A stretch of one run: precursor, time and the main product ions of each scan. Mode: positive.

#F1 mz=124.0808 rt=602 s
mz = np.array([83.062, 86.097])
intensity = np.array([100, 64])

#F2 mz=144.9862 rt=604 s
mz = np.array([121.966, 144.982, 131.961, 123.962])
intensity = np.array([100, 26, 11, 3])

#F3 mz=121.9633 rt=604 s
mz = np.array([121.965, 122.075, 122.096, 121.027])
intensity = np.array([100, 36, 28, 11])

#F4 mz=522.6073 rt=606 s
mz = np.array([226.952, 216.926, 233.031, 320.851, 90.976, 403.005, 215.029, 320.969, 520.569, 235.961])
intensity = np.array([100, 76, 33, 32, 29, 28, 27, 26, 25, 22])

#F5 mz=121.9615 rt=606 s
mz = np.array([121.965, 93.073, 103.958])
intensity = np.array([100, 12, 8])

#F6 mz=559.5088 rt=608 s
mz = np.array([559.516, 226.951, 252.973, 352.805, 557.489, 148.930, 365.146, 169.075, 473.237, 102.065])
intensity = np.array([100, 14, 7, 6, 6, 6, 5, 5, 5, 5])

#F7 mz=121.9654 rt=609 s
mz = np.array([121.966, 122.098, 122.071])
intensity = np.array([100, 52, 19])

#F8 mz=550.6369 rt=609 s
mz = np.array([550.630, 298.348, 216.920, 547.368, 243.944, 473.579, 107.967, 299.355, 90.976, 509.015])
intensity = np.array([100, 9, 2, 2, 2, 1, 1, 1, 1, 1])

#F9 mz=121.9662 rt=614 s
mz = np.array([121.966, 82.064])
intensity = np.array([100, 7])

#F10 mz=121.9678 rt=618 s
mz = np.array([121.965, 122.099, 122.068, 121.072])
intensity = np.array([100, 75, 32, 11])

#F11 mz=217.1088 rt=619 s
mz = np.array([80.950, 90.976, 200.147, 175.097, 147.102, 82.944, 194.993, 94.967, 147.969, 191.113])
intensity = np.array([100, 76, 31, 29, 22, 20, 20, 19, 17, 17])

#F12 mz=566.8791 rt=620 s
mz = np.array([226.951, 294.944, 158.962, 282.278, 564.649, 90.974, 430.910, 362.931, 311.296, 564.534])
intensity = np.array([100, 34, 34, 26, 25, 21, 20, 19, 18, 12])

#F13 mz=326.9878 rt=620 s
mz = np.array([90.977, 158.963, 120.988, 190.900, 190.021, 325.129, 132.986, 229.108, 193.019, 325.167])
intensity = np.array([100, 29, 6, 6, 4, 4, 4, 4, 4, 4])

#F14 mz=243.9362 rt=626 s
mz = np.array([242.285, 107.967, 85.100, 202.133, 186.104, 201.024, 115.964, 184.984, 189.140])
intensity = np.array([100, 14, 9, 7, 6, 5, 5, 4, 4])

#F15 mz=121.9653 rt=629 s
mz = np.array([121.965, 83.058, 82.064, 108.942, 119.973])
intensity = np.array([100, 16, 6, 5, 4])

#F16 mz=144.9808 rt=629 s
mz = np.array([121.966, 144.982, 131.960, 123.964, 122.972])
intensity = np.array([100, 31, 10, 6, 4])

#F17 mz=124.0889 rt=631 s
mz = np.array([124.087, 83.064, 122.078])
intensity = np.array([100, 1, 1])

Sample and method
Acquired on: impact
Study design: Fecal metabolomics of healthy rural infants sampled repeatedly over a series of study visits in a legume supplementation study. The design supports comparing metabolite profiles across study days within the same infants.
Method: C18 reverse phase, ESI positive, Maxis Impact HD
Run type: blank
Project: Malawi Legume Study
Accession: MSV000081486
